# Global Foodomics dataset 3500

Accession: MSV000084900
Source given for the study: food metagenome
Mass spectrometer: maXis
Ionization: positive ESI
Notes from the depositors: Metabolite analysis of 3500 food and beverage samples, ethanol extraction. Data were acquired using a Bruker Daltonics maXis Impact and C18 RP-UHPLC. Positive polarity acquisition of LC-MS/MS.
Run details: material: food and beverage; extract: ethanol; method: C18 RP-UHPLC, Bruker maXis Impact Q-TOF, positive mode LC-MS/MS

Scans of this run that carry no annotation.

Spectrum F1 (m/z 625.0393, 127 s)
strong [above 25% of base peak]: 622.029. weak [below 25%]: 393.971 455.987 475.994 477.990 540.007 558.017 623.032.

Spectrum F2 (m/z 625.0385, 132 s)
strong [above 25% of base peak]: 622.029. weak [below 25%]: 393.970 455.987 475.994 477.990 540.006 558.016 623.032.

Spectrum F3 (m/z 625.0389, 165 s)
strong [above 25% of base peak]: 622.028. weak [below 25%]: 393.971 475.994 477.989 540.006 558.016 623.032.

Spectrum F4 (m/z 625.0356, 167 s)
strong [above 25% of base peak]: 622.029. weak [below 25%]: 393.972 455.989 475.993 477.990 540.006 558.017 623.032.

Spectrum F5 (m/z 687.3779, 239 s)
strong [above 25% of base peak]: 687.376. weak [below 25%]: 341.150 358.179 622.031.

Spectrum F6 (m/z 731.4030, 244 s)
strong [above 25% of base peak]: 731.405. weak [below 25%]: 602.008 622.027 644.001.

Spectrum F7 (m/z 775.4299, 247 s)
strong [above 25% of base peak]: 775.428. weak [below 25%]: 135.004 622.030.

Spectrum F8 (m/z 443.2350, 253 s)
strong [above 25% of base peak]: 443.236. weak [below 25%]: 89.058 306.946 437.242 440.233 440.729.

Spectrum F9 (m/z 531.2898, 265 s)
strong [above 25% of base peak]: 531.287. weak [below 25%]: 133.088 437.235 528.286.

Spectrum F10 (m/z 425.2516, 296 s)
strong [above 25% of base peak]: 425.251. weak [below 25%]: 98.980 131.001 294.858.

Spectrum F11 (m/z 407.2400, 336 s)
strong [above 25% of base peak]: 407.240. weak [below 25%]: 137.063.

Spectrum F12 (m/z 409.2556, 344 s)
strong [above 25% of base peak]: 407.240. weak [below 25%]: 80.946 409.254.

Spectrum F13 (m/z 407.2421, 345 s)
strong [above 25% of base peak]: 407.243. weak [below 25%]: 131.002 237.103 321.165 374.312.

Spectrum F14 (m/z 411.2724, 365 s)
strong [above 25% of base peak]: 409.256 411.270. weak [below 25%]: 269.135.

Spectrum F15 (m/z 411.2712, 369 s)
strong [above 25% of base peak]: 409.256 411.271. weak [below 25%]: 269.134.

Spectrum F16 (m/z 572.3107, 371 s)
strong [above 25% of base peak]: 184.073 572.310. weak [below 25%]: 104.107 141.087 185.077 258.110 287.127 389.246 518.325 537.345.

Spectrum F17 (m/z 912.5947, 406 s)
strong [above 25% of base peak]: 483.249 542.322 543.325. weak [below 25%]: 146.982 337.274 359.172 484.252 539.312 539.816 544.327.

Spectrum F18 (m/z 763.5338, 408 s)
strong [above 25% of base peak]: 391.246 392.249 393.261. weak [below 25%]: 394.265 395.270.

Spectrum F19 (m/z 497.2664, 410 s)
strong [above 25% of base peak]: 337.275 457.233 473.198. weak [below 25%]: 120.966 195.002 377.266 439.223 455.187 458.238 474.199.

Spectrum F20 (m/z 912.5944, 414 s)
strong [above 25% of base peak]: 104.106 483.248 542.321. weak [below 25%]: 313.275 484.254 520.336 537.306 538.307 543.327 544.336.

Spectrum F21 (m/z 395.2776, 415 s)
strong [above 25% of base peak]: 395.276. weak [below 25%]: 109.100 184.072 241.108 360.248 361.252 379.324 392.252 393.211 393.259.

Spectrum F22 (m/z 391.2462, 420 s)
strong [above 25% of base peak]: 391.246. weak [below 25%]: 146.972 155.010 170.913 195.944 208.933 213.959 226.939 239.136 275.154.

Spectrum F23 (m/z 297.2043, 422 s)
strong [above 25% of base peak]: 184.073 196.928 214.940 237.993 256.004. weak [below 25%]: 104.107 178.920 206.926 238.993 252.958.

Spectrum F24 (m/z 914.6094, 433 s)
strong [above 25% of base peak]: 485.264 544.338 545.341. weak [below 25%]: 104.107 486.269 487.272 546.343.

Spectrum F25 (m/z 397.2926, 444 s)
strong [above 25% of base peak]: 395.277. weak [below 25%]: 157.100 379.321 397.292.

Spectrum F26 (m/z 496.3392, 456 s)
strong [above 25% of base peak]: 184.075. weak [below 25%]: 104.105 125.000 166.066 181.083 185.075 236.152 364.968 478.339 496.342.

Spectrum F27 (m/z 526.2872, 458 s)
strong [above 25% of base peak]: 184.073. weak [below 25%]: 86.097 104.107 124.999 185.076 258.110 341.306 506.360 524.370.

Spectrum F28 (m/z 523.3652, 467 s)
strong [above 25% of base peak]: 184.073 196.111 317.179. weak [below 25%]: 104.107 131.002 149.010 185.075 335.191 347.234 372.242.

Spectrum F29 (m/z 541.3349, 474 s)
strong [above 25% of base peak]: 185.042 541.334. weak [below 25%]: 184.072 353.199 379.284 380.286 483.247 538.384.

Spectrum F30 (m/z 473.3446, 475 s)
strong [above 25% of base peak]: 473.344. weak [below 25%]: 119.085.

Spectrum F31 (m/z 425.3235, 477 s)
strong [above 25% of base peak]: 425.324. weak [below 25%]: 95.085 97.027 99.043 307.140 309.150 327.161 365.109 365.178 423.304.

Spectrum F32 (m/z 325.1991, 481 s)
strong [above 25% of base peak]: 186.222 325.198. weak [below 25%]: 131.086 161.142 184.204 187.223.

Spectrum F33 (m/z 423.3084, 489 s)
strong [above 25% of base peak]: 423.308. weak [below 25%]: 151.073 161.026 220.840 421.250.

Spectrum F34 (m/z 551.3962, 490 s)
strong [above 25% of base peak]: 131.002 197.119 319.195 337.205 374.257 374.759. weak [below 25%]: 149.011 206.124 243.143 338.208.

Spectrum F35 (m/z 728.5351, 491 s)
strong [above 25% of base peak]: 377.267. weak [below 25%]: 197.119 374.258 374.760 375.261 378.270.

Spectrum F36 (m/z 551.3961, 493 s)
strong [above 25% of base peak]: 131.000 197.119 206.124 319.195 337.206 374.257 374.759. weak [below 25%]: 149.012 263.235 338.210.

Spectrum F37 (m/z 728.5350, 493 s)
strong [above 25% of base peak]: 377.267. weak [below 25%]: 197.119 206.125 337.205 374.258 374.759 375.261 378.269.

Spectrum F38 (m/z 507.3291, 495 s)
strong [above 25% of base peak]: 507.330. weak [below 25%]: 319.193 337.195 377.275 453.316 505.274 505.350.

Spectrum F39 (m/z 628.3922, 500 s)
strong [above 25% of base peak]: 628.390. weak [below 25%]: 113.057 283.264 284.266 453.332 625.038 625.386.

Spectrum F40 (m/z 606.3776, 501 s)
strong [above 25% of base peak]: 606.375. weak [below 25%]: 123.041 184.075 283.262 284.269 313.212 313.273 353.268 603.375 604.374.

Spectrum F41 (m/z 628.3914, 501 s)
strong [above 25% of base peak]: 628.389. weak [below 25%]: 117.037 283.263 284.267 295.149 569.530 625.030 625.388 625.887 626.043.

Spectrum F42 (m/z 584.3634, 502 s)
strong [above 25% of base peak]: 584.363. weak [below 25%]: 197.078 201.111 283.263 284.264 311.298 449.239 558.005 581.271 581.349.

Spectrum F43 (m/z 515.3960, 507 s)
strong [above 25% of base peak]: 112.028 223.050 231.143 295.195 313.205 350.258 350.759 387.242. weak [below 25%]: 131.002 331.217.

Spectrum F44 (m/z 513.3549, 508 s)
strong [above 25% of base peak]: 231.143 313.206 350.257 350.759 387.242. weak [below 25%]: 112.028 131.001 223.050 295.195 331.217.

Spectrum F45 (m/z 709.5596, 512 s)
strong [above 25% of base peak]: 353.267 379.282. weak [below 25%]: 354.270 355.272 363.266 380.286 381.288.

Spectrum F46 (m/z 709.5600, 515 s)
strong [above 25% of base peak]: 353.267 379.282. weak [below 25%]: 184.073 350.255 354.270 355.272 363.264 376.274 380.285 381.267.

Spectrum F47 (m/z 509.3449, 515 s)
strong [above 25% of base peak]: 509.344. weak [below 25%]: 123.044 151.076 197.080 203.106 209.080 243.136 251.121 337.163 507.326.

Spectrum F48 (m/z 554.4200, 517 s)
strong [above 25% of base peak]: 244.151 321.210 339.221 376.273 376.775. weak [below 25%]: 131.001 207.132 223.049 357.232 377.276.

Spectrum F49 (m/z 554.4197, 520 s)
strong [above 25% of base peak]: 244.150 321.211 339.222 376.274 376.775 551.635. weak [below 25%]: 207.133 223.049 339.290 340.224.

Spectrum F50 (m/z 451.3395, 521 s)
strong [above 25% of base peak]: 451.339. weak [below 25%]: 97.101 125.060 182.084 183.953 184.949 193.084 391.242 449.181 449.289.

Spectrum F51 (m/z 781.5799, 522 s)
strong [above 25% of base peak]: 184.073 425.288 426.294. weak [below 25%]: 185.077 313.278 365.100 379.286 413.217 423.307 779.517.

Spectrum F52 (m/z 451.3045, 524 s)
strong [above 25% of base peak]: 451.304. weak [below 25%]: 184.948 186.945.

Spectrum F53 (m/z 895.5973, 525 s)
strong [above 25% of base peak]: 895.597. weak [below 25%]: 184.071 455.336 509.344 835.531 836.553 893.585.

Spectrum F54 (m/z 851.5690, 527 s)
strong [above 25% of base peak]: 184.073 455.334 851.570. weak [below 25%]: 290.263 379.281 409.202 423.209 456.339 509.345 510.355.

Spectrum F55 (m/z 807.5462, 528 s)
strong [above 25% of base peak]: 451.303 807.545. weak [below 25%]: 184.072 304.265 405.297 415.219 425.288 426.288 452.307 455.331.

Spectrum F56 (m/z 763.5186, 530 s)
strong [above 25% of base peak]: 184.073 763.518. weak [below 25%]: 185.077 320.259 339.285 419.276 425.295 760.492 760.575 761.509.

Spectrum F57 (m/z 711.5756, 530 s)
strong [above 25% of base peak]: 283.264 367.282 368.284. weak [below 25%]: 284.269 364.270 369.292 575.500 708.440 708.950 709.445.

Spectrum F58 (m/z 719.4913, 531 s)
strong [above 25% of base peak]: 719.491. weak [below 25%]: 181.078 184.072 193.084 367.278 379.285 575.504 577.516 716.474 717.470.

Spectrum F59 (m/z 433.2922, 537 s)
strong [above 25% of base peak]: 433.291. weak [below 25%]: 95.086 133.101 137.132 189.005 197.079 313.165 413.389 431.184 431.350.

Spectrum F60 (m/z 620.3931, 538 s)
strong [above 25% of base peak]: 477.989 540.006 558.017. weak [below 25%]: 331.953 393.971 415.973 455.988 475.994 541.010 620.390.

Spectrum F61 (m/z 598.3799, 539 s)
strong [above 25% of base peak]: 311.294 598.379. weak [below 25%]: 135.112 147.119 181.085 184.071 223.093 312.299.

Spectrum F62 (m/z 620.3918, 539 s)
strong [above 25% of base peak]: 477.989 540.006 558.018. weak [below 25%]: 331.953 393.971 413.977 415.973 455.988 475.994 620.393.

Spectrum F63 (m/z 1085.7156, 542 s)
strong [above 25% of base peak]: 1085.714. weak [below 25%]: 341.303 371.225 381.301 611.411 725.553 1051.517 1083.525.

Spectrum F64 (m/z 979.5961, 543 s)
strong [above 25% of base peak]: 979.596. weak [below 25%]: 311.292 341.306 617.527 618.538 683.362 684.364 697.488 698.498 699.352.

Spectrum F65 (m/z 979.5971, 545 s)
strong [above 25% of base peak]: 979.597. weak [below 25%]: 306.276 313.283 405.242 577.516 643.471 683.361 699.354 977.422 977.584.

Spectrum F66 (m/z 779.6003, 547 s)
strong [above 25% of base peak]: 421.293. weak [below 25%]: 184.073 197.961 381.298 422.296 423.300 615.498 616.500.

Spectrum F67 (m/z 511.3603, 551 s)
strong [above 25% of base peak]: 511.361. weak [below 25%]: 123.042 137.053 194.938 197.078 283.259 476.286 508.333 509.253 509.341.

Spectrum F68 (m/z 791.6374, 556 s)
strong [above 25% of base peak]: 184.073 407.313 754.545 755.551. weak [below 25%]: 185.077 408.316 409.293 435.311 756.553 788.550.

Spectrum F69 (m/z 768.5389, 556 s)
strong [above 25% of base peak]: 588.476 589.479 590.474 606.485. weak [below 25%]: 184.074 272.259 534.489 570.467 607.487 765.549.

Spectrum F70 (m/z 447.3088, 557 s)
strong [above 25% of base peak]: 301.212 373.232. weak [below 25%]: 183.064 302.213 374.235 375.240 445.255 447.313.

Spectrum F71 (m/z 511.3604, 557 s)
strong [above 25% of base peak]: 511.361. weak [below 25%]: 181.080 193.078 194.124 277.137 325.166 373.235 445.254 446.261 447.306.

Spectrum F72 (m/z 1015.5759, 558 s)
strong [above 25% of base peak]: 979.596 980.609 1015.573. weak [below 25%]: 445.256 684.362 955.601 956.591 981.612 1011.679 1012.685.

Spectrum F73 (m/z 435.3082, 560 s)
strong [above 25% of base peak]: 216.136 435.308. weak [below 25%]: 188.109 203.118 217.139 231.149 232.151 375.206 377.223 433.285.

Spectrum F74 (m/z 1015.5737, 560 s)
strong [above 25% of base peak]: 1015.573. weak [below 25%]: 391.245 683.360 699.344 955.599 956.597 957.612 979.595 980.601 981.608.

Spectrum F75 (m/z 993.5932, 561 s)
strong [above 25% of base peak]: 337.274 338.277 389.245 390.249 391.243 651.476 652.476 653.475. weak [below 25%]: 353.266 615.494.

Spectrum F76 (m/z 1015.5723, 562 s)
strong [above 25% of base peak]: 979.596 1015.575. weak [below 25%]: 683.367 699.360 700.365 955.597 956.595 957.607 980.596 981.600.

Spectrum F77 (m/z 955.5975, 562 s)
strong [above 25% of base peak]: 955.597. weak [below 25%]: 184.074 353.268 409.228 481.371 653.546 659.380 699.350 700.363 953.575.

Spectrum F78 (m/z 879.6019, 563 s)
strong [above 25% of base peak]: 184.073 879.599. weak [below 25%]: 262.257 305.981 577.519 578.529 877.589.

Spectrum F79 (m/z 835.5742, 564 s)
strong [above 25% of base peak]: 184.074 835.574. weak [below 25%]: 313.307 365.098 537.307 572.287 575.502 576.506 577.524 833.547.

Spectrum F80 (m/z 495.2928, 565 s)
strong [above 25% of base peak]: 495.292. weak [below 25%]: 104.105 181.084 184.073 229.119 397.272 423.273 424.274 493.314 493.352.

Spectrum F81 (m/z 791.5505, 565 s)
strong [above 25% of base peak]: 184.073 791.549. weak [below 25%]: 86.095 185.074 337.273 651.473 652.461 788.619 789.532 789.616.

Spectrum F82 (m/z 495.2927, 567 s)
strong [above 25% of base peak]: 495.293. weak [below 25%]: 109.103 121.102 184.075 251.128 397.267 423.272 424.272 492.334 493.343.

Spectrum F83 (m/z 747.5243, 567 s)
strong [above 25% of base peak]: 747.525. weak [below 25%]: 146.979 184.073 312.305 313.273 573.485 603.529 671.482 745.468 745.526.

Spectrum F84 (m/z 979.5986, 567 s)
strong [above 25% of base peak]: 979.596. weak [below 25%]: 184.073 306.280 308.293 337.275 365.102 423.311 575.505 683.366 699.349.

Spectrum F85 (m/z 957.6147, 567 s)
strong [above 25% of base peak]: 337.273 955.598. weak [below 25%]: 279.233 338.278 353.268 615.499 616.503 953.576 954.586 957.603.

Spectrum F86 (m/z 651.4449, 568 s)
strong [above 25% of base peak]: 651.445. weak [below 25%]: 109.098 184.071 311.293 339.288 349.176 423.307 648.450 649.405 649.465.

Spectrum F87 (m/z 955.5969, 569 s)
strong [above 25% of base peak]: 337.274 353.268 615.497 953.577 955.595. weak [below 25%]: 279.231 338.277 354.271 616.503 777.554.

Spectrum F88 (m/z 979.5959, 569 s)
strong [above 25% of base peak]: 979.596. weak [below 25%]: 184.073 337.272 338.277 423.312 683.366 684.366 699.347 700.362 817.541.

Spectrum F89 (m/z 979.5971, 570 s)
strong [above 25% of base peak]: 979.597. weak [below 25%]: 184.073 306.281 337.276 353.274 423.304 683.362 684.387 699.357 817.561.

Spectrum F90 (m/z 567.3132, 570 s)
strong [above 25% of base peak]: 495.295 567.315. weak [below 25%]: 282.282 310.312 423.270 496.299 497.299 564.607 565.375 565.617.

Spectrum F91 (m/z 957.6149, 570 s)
strong [above 25% of base peak]: 279.233 337.274 338.280 353.269 615.495 616.501. weak [below 25%]: 261.222 335.259 354.273 955.602.

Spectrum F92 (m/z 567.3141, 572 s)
strong [above 25% of base peak]: 495.294 567.314. weak [below 25%]: 282.279 310.313 311.297 423.276 496.295 564.624 565.399 565.618.

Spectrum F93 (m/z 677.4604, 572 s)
strong [above 25% of base peak]: 677.459. weak [below 25%]: 184.885 339.181 395.208 577.527 617.503 640.487 674.502 675.439 675.509.

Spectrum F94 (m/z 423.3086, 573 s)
strong [above 25% of base peak]: 423.309. weak [below 25%]: 181.085 185.012 193.082 221.057 237.108 313.275 321.149 347.252 421.228.

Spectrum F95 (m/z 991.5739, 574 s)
strong [above 25% of base peak]: 423.307 955.591 991.573. weak [below 25%]: 337.275 365.111 391.258 424.314 449.321 956.606 957.599.

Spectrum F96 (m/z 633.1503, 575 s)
strong [above 25% of base peak]: 633.149. weak [below 25%]: 223.065 225.062 283.049 287.009 301.059 356.070 357.068 631.403 631.493.

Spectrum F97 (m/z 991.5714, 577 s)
strong [above 25% of base peak]: 991.574. weak [below 25%]: 339.289 389.243 391.259 507.371 653.494 699.352 955.593 956.599 957.601.

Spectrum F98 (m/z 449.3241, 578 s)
strong [above 25% of base peak]: 449.323. weak [below 25%]: 123.044 184.077 277.139 339.286 361.273 447.229 447.299.

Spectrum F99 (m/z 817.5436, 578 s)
strong [above 25% of base peak]: 184.073 817.543. weak [below 25%]: 338.272 410.220 449.324 521.309 522.314 537.302 538.310 637.471.

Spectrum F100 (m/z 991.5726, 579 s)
strong [above 25% of base peak]: 991.574. weak [below 25%]: 337.276 391.262 401.266 449.322 653.494 659.366 699.358 955.594 956.600.

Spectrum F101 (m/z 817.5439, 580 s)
strong [above 25% of base peak]: 184.073 817.543. weak [below 25%]: 185.075 338.271 401.263 521.309 522.310 537.304 538.303 676.625.

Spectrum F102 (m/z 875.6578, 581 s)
strong [above 25% of base peak]: 401.265 449.325 536.504 537.503 554.512. weak [below 25%]: 282.279 402.270 450.331 518.482 555.523.

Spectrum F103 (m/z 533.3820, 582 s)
strong [above 25% of base peak]: 533.381. weak [below 25%]: 181.081 195.096 251.125 282.277 339.291 341.197 476.347 531.392 531.432.

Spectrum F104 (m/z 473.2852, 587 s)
strong [above 25% of base peak]: 329.242 401.264 402.268. weak [below 25%]: 330.246 361.195 403.269 473.286.

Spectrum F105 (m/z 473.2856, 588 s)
strong [above 25% of base peak]: 305.130 329.243 361.192 401.264 402.268. weak [below 25%]: 249.068 330.247 362.197 417.253 473.287.

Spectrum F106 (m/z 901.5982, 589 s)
strong [above 25% of base peak]: 184.074 473.284 474.289. weak [below 25%]: 295.151 401.262 451.307 475.289 601.518 603.530 782.475.

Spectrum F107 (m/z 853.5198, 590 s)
strong [above 25% of base peak]: 184.071 817.542 818.550 853.520. weak [below 25%]: 455.220 521.305 522.308 537.312 819.554 820.559.

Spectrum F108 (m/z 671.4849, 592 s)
strong [above 25% of base peak]: 184.074. weak [below 25%]: 173.076 185.076 236.239 264.271 337.276 389.242 669.418 669.474 671.477.

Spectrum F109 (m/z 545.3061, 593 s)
strong [above 25% of base peak]: 401.263 473.284. weak [below 25%]: 329.244 330.250 402.269 474.290 475.296 487.415 543.437 545.305.

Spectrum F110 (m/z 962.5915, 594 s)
strong [above 25% of base peak]: 962.590. weak [below 25%]: 523.323 681.350 682.352 683.361 684.360 799.533.

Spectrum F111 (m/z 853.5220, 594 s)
strong [above 25% of base peak]: 817.542 818.548 853.520. weak [below 25%]: 123.042 184.073 521.312 523.325 537.303 545.304 819.546.

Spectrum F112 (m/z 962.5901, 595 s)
strong [above 25% of base peak]: 962.586. weak [below 25%]: 347.091 523.325 524.330 681.348 682.354 683.362 799.531 903.739 904.737.

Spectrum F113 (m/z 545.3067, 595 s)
strong [above 25% of base peak]: 401.264 473.284. weak [below 25%]: 149.138 243.161 298.345 377.189 402.274 528.475 543.283 543.443.

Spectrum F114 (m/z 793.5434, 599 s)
strong [above 25% of base peak]: 184.073 306.279 651.531 793.545. weak [below 25%]: 146.983 304.260 307.286 322.272 652.536 791.534.

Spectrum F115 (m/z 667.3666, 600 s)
strong [above 25% of base peak]: 595.345 667.367. weak [below 25%]: 184.075 275.202 311.294 401.107 523.326 524.326 596.349 597.351.

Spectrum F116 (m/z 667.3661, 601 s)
strong [above 25% of base peak]: 595.347 667.367. weak [below 25%]: 184.075 311.293 337.271 401.110 523.324 524.325 596.348 665.429.

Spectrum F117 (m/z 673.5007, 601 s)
strong [above 25% of base peak]: 184.073 673.500. weak [below 25%]: 185.079 337.236 337.272 338.240 393.263 394.263 670.381 671.488.

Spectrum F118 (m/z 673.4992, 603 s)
strong [above 25% of base peak]: 184.073 671.484 673.499. weak [below 25%]: 185.076 337.237 393.258 451.348 477.356 670.471 671.361.
